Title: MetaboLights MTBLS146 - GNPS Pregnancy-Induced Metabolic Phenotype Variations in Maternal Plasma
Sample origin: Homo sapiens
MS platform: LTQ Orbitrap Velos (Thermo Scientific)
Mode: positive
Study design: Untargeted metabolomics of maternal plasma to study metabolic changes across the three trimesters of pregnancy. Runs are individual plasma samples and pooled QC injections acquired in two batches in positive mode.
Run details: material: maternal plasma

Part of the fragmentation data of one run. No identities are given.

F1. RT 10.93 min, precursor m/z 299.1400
198.109;7 | 211.182;6 | 212.148;9 | 225.158;11 | 226.175;17 | 227.180;8 | 238.202;7 | 239.209;22 | 240.208;27 | 253.243;8 | 254.183;12 | 255.222;22 | 256.241;9 | 257.225;26 | 258.215;4 | 269.193;5 | 271.223;100 | 272.213;11 | 281.261;20 | 282.216;16 | 284.197;31 | 285.272;4

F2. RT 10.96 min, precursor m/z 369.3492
135.116;55 | 147.163;54 | 149.146;35 | 161.137;70 | 163.173;22 | 175.166;37 | 189.134;46 | 201.168;17 | 203.151;42 | 215.194;45 | 217.227;20 | 219.229;26 | 229.245;29 | 233.251;60 | 243.259;100 | 245.285;15 | 247.287;28 | 257.301;57 | 259.320;58 | 273.288;43 | 313.364;21 | 351.270;20

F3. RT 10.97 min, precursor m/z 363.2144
121.087;10 | 147.118;4 | 187.113;4 | 209.120;4 | 223.175;5 | 225.200;5 | 241.143;8 | 249.211;9 | 251.203;8 | 263.209;5 | 267.256;29 | 269.228;13 | 279.278;8 | 281.207;15 | 285.320;5 | 291.226;15 | 297.256;21 | 299.302;6 | 309.273;59 | 315.265;8 | 327.301;100 | 345.256;57

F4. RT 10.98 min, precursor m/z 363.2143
121.128;13 | 209.114;4 | 223.179;6 | 225.270;5 | 239.184;5 | 241.241;8 | 249.261;7 | 251.234;8 | 263.266;5 | 267.294;28 | 269.290;14 | 273.245;4 | 279.262;9 | 281.274;16 | 285.278;6 | 291.273;16 | 297.295;22 | 299.316;6 | 309.300;64 | 315.308;8 | 327.302;100 | 345.313;58

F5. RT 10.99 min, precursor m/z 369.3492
135.137;60 | 147.138;60 | 149.151;39 | 161.143;80 | 163.151;23 | 175.158;43 | 189.160;56 | 203.185;53 | 205.197;25 | 215.200;56 | 219.248;33 | 229.209;41 | 233.264;71 | 243.248;100 | 247.296;33 | 257.270;68 | 259.302;73 | 273.339;48 | 287.348;71 | 313.359;25 | 351.206;56 | 352.175;33

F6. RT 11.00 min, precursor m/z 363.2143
121.130;11 | 223.194;6 | 225.178;5 | 239.219;4 | 241.212;8 | 249.243;8 | 251.243;8 | 263.257;5 | 267.275;29 | 269.260;17 | 279.262;8 | 281.271;15 | 285.283;7 | 291.296;19 | 297.311;20 | 299.279;5 | 309.302;62 | 315.298;6 | 327.274;100 | 327.875;4 | 335.250;4 | 345.335;54

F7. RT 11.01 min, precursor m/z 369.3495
135.173;54 | 147.168;59 | 149.193;37 | 161.171;77 | 163.156;19 | 175.181;43 | 189.154;52 | 201.145;18 | 203.176;48 | 205.220;25 | 215.233;41 | 217.236;25 | 219.243;29 | 233.256;60 | 243.271;100 | 247.271;24 | 257.279;59 | 259.310;72 | 273.317;44 | 287.349;63 | 351.259;47 | 352.230;27

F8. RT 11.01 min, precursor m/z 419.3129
127.138;39 | 149.052;18 | 208.197;4 | 275.165;100 | 291.289;3 | 293.235;38 | 306.203;3 | 308.303;3 | 318.260;3 | 320.319;3 | 362.433;3 | 373.397;7 | 374.307;6 | 375.373;4 | 383.206;5 | 387.346;7 | 391.315;17 | 400.679;8 | 401.395;30 | 402.326;8 | 410.001;3 | 410.860;3

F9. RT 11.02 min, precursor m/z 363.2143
121.089;11 | 209.093;4 | 223.144;6 | 225.168;5 | 241.162;7 | 243.140;4 | 249.209;7 | 251.305;7 | 263.293;5 | 267.242;29 | 269.255;13 | 279.266;8 | 281.213;15 | 285.330;6 | 291.259;19 | 297.277;19 | 299.294;6 | 300.355;5 | 309.289;60 | 315.276;7 | 327.277;100 | 345.318;52

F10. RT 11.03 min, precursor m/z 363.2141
121.087;10 | 187.096;4 | 209.137;4 | 223.190;5 | 225.186;4 | 239.208;4 | 241.183;7 | 249.217;8 | 251.204;7 | 263.225;5 | 267.242;26 | 269.260;16 | 279.222;9 | 281.250;15 | 285.268;4 | 291.253;18 | 297.272;23 | 299.290;6 | 309.287;62 | 315.275;8 | 327.299;100 | 345.259;60

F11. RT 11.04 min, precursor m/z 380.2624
121.131;3 | 139.018;9 | 153.045;4 | 167.061;29 | 181.076;9 | 183.073;2 | 209.089;20 | 210.095;100 | 279.251;28 | 280.236;38 | 336.319;3 | 362.323;3

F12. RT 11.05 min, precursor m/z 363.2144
121.117;11 | 185.171;4 | 201.156;4 | 223.283;6 | 225.183;4 | 239.270;4 | 241.232;7 | 243.302;4 | 249.280;7 | 251.237;8 | 267.287;26 | 269.287;15 | 279.272;7 | 281.286;15 | 285.237;5 | 291.300;17 | 297.266;21 | 299.315;7 | 309.308;62 | 315.316;7 | 327.336;100 | 345.352;57

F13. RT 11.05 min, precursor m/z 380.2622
121.014;3 | 135.012;2 | 139.020;7 | 153.030;6 | 167.049;19 | 181.023;10 | 209.103;21 | 210.065;100 | 279.215;17 | 280.200;22 | 336.296;2

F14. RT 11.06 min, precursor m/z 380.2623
121.018;2 | 135.112;2 | 139.011;7 | 153.047;5 | 167.029;17 | 181.059;9 | 209.105;21 | 210.080;100 | 279.231;13 | 280.208;18 | 336.317;3

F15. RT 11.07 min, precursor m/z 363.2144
121.105;10 | 147.152;4 | 201.155;5 | 209.149;4 | 223.179;5 | 225.185;5 | 239.209;4 | 241.235;8 | 249.225;8 | 251.199;8 | 267.248;25 | 269.229;15 | 279.263;7 | 281.239;17 | 285.282;6 | 291.275;16 | 297.269;19 | 299.275;7 | 309.292;58 | 315.279;8 | 327.304;100 | 345.268;58

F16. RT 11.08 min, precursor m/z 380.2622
121.046;3 | 135.060;2 | 139.026;6 | 153.029;5 | 167.083;15 | 181.061;10 | 209.128;22 | 210.091;100 | 279.247;11 | 280.256;15 | 336.367;2

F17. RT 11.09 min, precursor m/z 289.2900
89.114;3 | 106.126;100 | 107.088;10

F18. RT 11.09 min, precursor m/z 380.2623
135.033;2 | 139.011;5 | 153.033;5 | 167.050;11 | 181.081;11 | 209.122;22 | 210.087;100 | 279.220;8 | 280.245;11 | 336.335;2

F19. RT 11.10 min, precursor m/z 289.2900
88.094;26 | 89.123;4 | 102.141;2 | 106.127;100 | 107.109;15

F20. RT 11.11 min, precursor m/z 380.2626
135.062;3 | 139.012;5 | 153.124;4 | 167.043;8 | 181.056;11 | 209.123;22 | 210.092;100 | 211.053;2 | 279.231;4 | 280.250;8 | 336.328;2 | 362.360;2

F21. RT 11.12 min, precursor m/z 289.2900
88.118;33 | 89.082;3 | 102.138;9 | 106.123;100 | 107.112;7

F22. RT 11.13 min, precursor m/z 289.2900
107.137;100 | 257.118;6

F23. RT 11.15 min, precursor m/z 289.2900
88.120;100 | 89.123;5 | 103.132;3 | 107.119;14 | 245.290;7

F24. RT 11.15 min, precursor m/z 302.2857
90.083;2 | 104.137;14 | 129.142;2 | 131.151;6 | 132.151;42 | 150.127;4 | 155.136;5 | 159.171;3 | 173.181;12 | 183.201;22 | 201.197;100 | 202.211;37 | 207.227;3 | 219.168;3 | 220.249;4 | 228.281;9 | 246.302;17 | 285.295;45

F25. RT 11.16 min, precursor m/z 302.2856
103.120;3 | 104.102;12 | 115.099;3 | 129.095;3 | 131.123;5 | 132.118;41 | 141.119;4 | 150.135;3 | 155.126;4 | 157.141;2 | 158.147;4 | 159.136;4 | 173.166;13 | 183.154;21 | 201.137;100 | 202.137;37 | 207.176;2 | 219.165;3 | 220.176;4 | 228.249;8 | 246.281;18 | 285.253;39

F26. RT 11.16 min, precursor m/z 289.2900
119.146;24 | 128.172;6 | 149.128;9 | 195.029;6 | 201.126;11 | 202.226;70 | 205.229;7 | 210.899;11 | 217.227;9 | 231.162;8 | 257.194;17 | 258.267;6 | 266.736;5 | 272.242;100 | 275.181;9

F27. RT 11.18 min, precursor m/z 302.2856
90.092;3 | 103.118;4 | 104.112;13 | 115.091;3 | 131.137;7 | 132.107;40 | 141.142;4 | 150.140;3 | 155.127;5 | 158.176;4 | 159.145;4 | 173.142;13 | 176.167;3 | 183.144;21 | 184.171;2 | 201.163;100 | 202.158;39 | 219.260;3 | 220.198;4 | 228.257;7 | 246.274;16 | 285.252;25

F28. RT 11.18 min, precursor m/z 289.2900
106.144;100 | 107.120;4

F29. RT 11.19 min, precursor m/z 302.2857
90.047;3 | 103.117;8 | 104.112;20 | 131.134;15 | 132.098;61 | 141.122;4 | 150.108;6 | 155.134;6 | 158.149;8 | 173.148;13 | 176.141;6 | 183.123;22 | 201.160;100 | 202.136;42 | 219.103;4 | 220.152;6 | 228.223;9 | 246.280;17 | 285.260;18

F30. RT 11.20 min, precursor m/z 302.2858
90.076;3 | 103.071;10 | 104.084;26 | 115.073;3 | 131.122;18 | 132.109;80 | 141.178;4 | 150.087;7 | 155.083;4 | 158.140;11 | 159.145;4 | 170.182;3 | 173.107;14 | 176.128;9 | 183.149;21 | 201.142;100 | 202.138;41 | 219.168;3 | 220.207;4 | 228.200;8 | 246.259;17 | 285.183;14

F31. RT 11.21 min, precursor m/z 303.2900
105.142;3 | 115.156;3 | 129.171;3 | 131.172;26 | 132.139;100 | 133.123;9 | 141.158;3 | 150.178;8 | 155.178;4 | 158.177;17 | 159.177;5 | 173.171;11 | 176.167;11 | 183.172;19 | 184.179;5 | 201.189;79 | 202.166;46 | 203.155;5 | 219.164;3 | 220.235;4 | 228.268;7 | 246.286;14

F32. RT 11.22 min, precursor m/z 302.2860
103.106;12 | 104.100;31 | 127.158;2 | 129.112;3 | 131.132;24 | 132.109;93 | 141.164;4 | 150.165;7 | 155.149;5 | 158.173;12 | 159.179;3 | 170.195;3 | 173.143;13 | 176.140;10 | 183.148;22 | 184.152;2 | 201.165;100 | 202.163;42 | 220.211;5 | 228.251;11 | 246.286;18 | 285.271;12

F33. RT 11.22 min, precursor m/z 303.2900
132.175;100 | 133.148;11 | 141.188;3 | 150.169;8 | 155.199;4 | 159.201;5 | 173.216;10 | 174.168;2 | 176.217;12 | 183.230;13 | 184.218;5 | 201.214;63 | 202.210;42 | 219.187;2 | 220.248;3 | 258.315;2

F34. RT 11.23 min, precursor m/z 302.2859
90.096;4 | 103.099;13 | 104.086;30 | 115.070;3 | 116.124;3 | 129.154;3 | 131.086;26 | 132.071;100 | 141.113;4 | 150.083;7 | 155.103;5 | 158.132;14 | 173.102;11 | 176.125;13 | 183.121;22 | 201.117;97 | 202.129;43 | 219.225;3 | 220.175;4 | 228.202;9 | 246.236;15 | 285.261;8

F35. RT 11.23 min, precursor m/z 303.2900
90.108;4 | 104.135;39 | 105.117;4 | 131.148;28 | 132.110;100 | 133.112;13 | 150.143;8 | 155.162;3 | 158.178;17 | 159.165;5 | 170.207;3 | 173.163;9 | 176.162;12 | 183.155;13 | 184.174;5 | 201.189;58 | 202.172;42 | 203.172;7 | 220.183;3 | 228.253;5 | 246.309;10 | 247.282;3

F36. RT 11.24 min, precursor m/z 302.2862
103.109;13 | 104.080;34 | 115.125;3 | 116.094;3 | 122.079;2 | 131.142;28 | 132.138;100 | 141.165;4 | 150.102;9 | 155.159;5 | 158.138;14 | 159.175;4 | 173.144;10 | 176.151;13 | 183.152;18 | 201.159;87 | 202.169;38 | 219.102;3 | 220.277;6 | 228.264;8 | 246.297;17 | 285.224;5

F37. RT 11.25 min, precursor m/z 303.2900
105.128;3 | 115.121;2 | 131.150;28 | 132.125;100 | 133.122;12 | 141.162;2 | 150.120;8 | 155.161;3 | 158.180;17 | 159.156;4 | 173.167;7 | 176.188;11 | 177.170;2 | 183.176;12 | 184.162;5 | 201.178;57 | 202.167;38 | 203.158;5 | 219.174;2 | 220.226;3 | 228.240;5 | 246.260;10

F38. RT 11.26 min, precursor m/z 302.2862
103.089;15 | 104.097;35 | 115.096;3 | 116.118;3 | 129.152;2 | 131.100;29 | 132.075;100 | 141.185;4 | 150.090;9 | 158.149;20 | 159.131;2 | 170.174;3 | 173.152;10 | 176.137;12 | 183.154;16 | 201.131;79 | 202.128;37 | 219.149;2 | 220.209;4 | 228.239;8 | 246.284;15

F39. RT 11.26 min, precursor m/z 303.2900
122.161;2 | 132.153;100 | 133.145;12 | 150.143;8 | 155.166;3 | 158.189;17 | 159.181;5 | 173.166;7 | 176.190;13 | 177.174;2 | 183.171;12 | 184.186;4 | 201.190;48 | 202.179;34 | 203.165;5 | 220.228;3 | 228.274;5 | 246.288;9 | 247.304;2 | 258.286;2

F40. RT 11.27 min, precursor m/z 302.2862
90.082;3 | 103.108;16 | 104.103;35 | 115.104;2 | 129.129;2 | 131.124;26 | 132.129;100 | 141.141;3 | 155.098;4 | 158.201;19 | 159.103;3 | 173.173;10 | 176.162;13 | 183.187;16 | 201.189;72 | 202.167;31 | 219.174;3 | 220.178;2 | 285.270;2

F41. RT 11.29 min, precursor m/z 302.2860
90.085;4 | 103.116;15 | 104.115;30 | 131.134;28 | 132.099;100 | 150.118;9 | 155.169;4 | 158.162;17 | 159.182;3 | 170.222;4 | 173.134;9 | 176.174;12 | 183.164;16 | 201.186;69 | 202.179;37 | 214.265;2 | 220.165;3 | 228.237;7 | 246.250;11 | 258.318;3

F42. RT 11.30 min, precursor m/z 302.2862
103.114;15 | 104.101;33 | 116.135;3 | 131.149;26 | 132.124;100 | 141.120;3 | 150.095;9 | 155.183;5 | 158.150;19 | 170.197;4 | 173.165;12 | 176.159;12 | 183.145;19 | 201.185;85 | 202.164;38 | 214.232;7 | 220.231;4 | 228.206;8 | 246.290;15 | 258.266;4 | 284.334;10 | 285.351;4

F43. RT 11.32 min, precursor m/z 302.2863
103.098;13 | 104.110;33 | 131.109;24 | 132.118;100 | 141.125;4 | 150.093;8 | 155.190;5 | 158.160;14 | 159.165;4 | 173.143;12 | 176.138;11 | 183.201;20 | 201.182;100 | 202.176;47 | 214.198;9 | 215.140;3 | 220.199;6 | 228.266;10 | 246.294;19 | 258.217;5 | 284.329;9 | 285.227;4

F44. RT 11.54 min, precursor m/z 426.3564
135.168;7 | 144.172;5 | 149.180;8 | 153.177;6 | 157.102;13 | 163.171;7 | 167.179;8 | 177.186;7 | 181.178;9 | 191.205;7 | 195.216;9 | 209.236;7 | 213.167;5 | 227.183;12 | 241.212;15 | 255.268;23 | 269.277;32 | 283.294;40 | 297.326;31 | 311.342;31 | 325.346;11 | 367.392;100

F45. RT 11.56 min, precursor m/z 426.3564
149.145;9 | 157.035;11 | 163.132;7 | 167.146;7 | 177.157;7 | 181.180;7 | 195.157;7 | 227.125;10 | 241.172;18 | 247.270;28 | 255.198;24 | 265.282;48 | 269.219;27 | 283.248;32 | 297.238;32 | 311.292;29 | 325.292;10 | 358.424;10 | 367.313;100 | 383.139;12 | 395.141;10 | 399.175;13

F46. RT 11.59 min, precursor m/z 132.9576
88.062;4 | 88.980;100 | 90.057;4 | 91.115;8 | 101.014;100 | 103.048;3 | 105.104;27 | 119.082;2

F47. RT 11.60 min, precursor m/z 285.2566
91.122;3 | 105.128;5 | 123.160;12 | 135.152;44 | 147.160;18 | 151.173;4 | 161.161;40 | 163.195;31 | 173.120;5 | 175.161;67 | 177.197;12 | 187.066;8 | 189.186;100 | 201.079;80 | 203.197;92 | 215.204;32 | 217.214;10 | 229.228;36 | 241.245;3 | 243.224;7 | 253.228;11 | 267.208;6

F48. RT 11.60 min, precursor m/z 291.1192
215.069;5 | 217.271;4 | 229.089;3 | 233.140;2 | 235.274;3 | 241.254;3 | 245.270;7 | 246.293;3 | 247.200;13 | 259.270;16 | 261.166;2 | 263.272;3 | 272.300;3 | 273.245;100 | 274.285;2

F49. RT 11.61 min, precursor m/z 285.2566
105.146;5 | 107.126;9 | 119.139;6 | 121.157;16 | 135.164;38 | 137.179;6 | 147.148;20 | 149.167;68 | 161.178;38 | 163.163;34 | 175.162;68 | 177.168;12 | 187.159;7 | 189.176;100 | 201.110;68 | 203.177;89 | 215.222;31 | 217.204;10 | 229.206;37 | 243.306;8 | 253.277;9 | 267.245;6

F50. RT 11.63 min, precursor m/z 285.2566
95.109;12 | 109.137;13 | 121.132;16 | 123.117;15 | 133.124;7 | 135.147;41 | 147.142;21 | 149.148;67 | 161.160;39 | 163.160;29 | 175.164;67 | 177.221;12 | 187.142;7 | 189.159;100 | 201.088;47 | 203.182;86 | 215.206;34 | 217.203;9 | 229.196;36 | 243.284;7 | 253.235;10 | 267.122;6

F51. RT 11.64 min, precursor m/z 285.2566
95.105;11 | 105.115;7 | 107.119;9 | 109.145;11 | 121.125;14 | 123.147;10 | 135.106;37 | 147.117;18 | 149.135;62 | 161.143;36 | 163.158;28 | 175.136;59 | 177.194;10 | 187.116;6 | 189.133;100 | 201.091;24 | 203.164;86 | 215.201;34 | 217.207;8 | 229.179;34 | 243.181;7 | 253.182;7

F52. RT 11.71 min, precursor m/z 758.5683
478.374;41 | 479.352;13 | 496.368;100 | 497.366;34 | 498.358;6 | 502.345;75 | 503.316;26 | 504.339;8 | 519.256;4 | 520.342;20 | 521.310;10 | 522.292;3 | 574.528;2 | 575.518;25 | 576.496;11 | 577.525;2 | 629.747;2 | 698.614;4 | 699.586;3 | 700.565;3

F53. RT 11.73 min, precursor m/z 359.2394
185.115;12 | 217.214;5 | 226.204;9 | 243.120;8 | 244.307;5 | 269.197;6 | 285.174;8 | 295.272;6 | 297.176;10 | 299.042;100 | 301.222;7 | 303.254;8 | 313.218;16 | 315.250;15 | 317.308;6 | 323.131;9 | 327.186;46 | 328.270;5 | 329.168;8 | 331.202;7 | 341.301;61 | 343.213;5

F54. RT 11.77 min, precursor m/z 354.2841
103.098;100 | 175.089;89 | 337.316;20

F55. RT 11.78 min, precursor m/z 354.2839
103.094;100 | 175.092;93 | 336.189;3 | 337.273;24

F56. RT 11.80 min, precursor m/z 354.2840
103.132;100 | 175.110;87 | 337.330;24

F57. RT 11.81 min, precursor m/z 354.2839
103.108;100 | 175.114;91 | 337.310;23

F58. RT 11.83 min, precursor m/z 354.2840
103.097;100 | 175.104;89 | 337.231;27

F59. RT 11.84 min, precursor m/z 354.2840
103.083;100 | 175.084;89 | 337.226;28

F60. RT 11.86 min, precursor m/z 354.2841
175.144;100 | 309.317;2 | 337.252;31

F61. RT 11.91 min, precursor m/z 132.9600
87.107;5 | 88.988;62 | 90.075;2 | 91.074;2 | 101.027;100 | 105.075;12 | 119.031;2

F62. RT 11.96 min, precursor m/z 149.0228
79.063;2 | 85.005;7 | 93.108;10 | 94.133;2 | 105.100;3 | 107.143;15 | 113.077;2 | 117.052;99 | 118.960;19 | 121.024;100 | 122.127;6 | 144.999;3

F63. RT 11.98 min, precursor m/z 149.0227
117.009;97 | 119.031;27 | 121.154;100 | 122.102;6 | 130.148;4 | 134.881;4
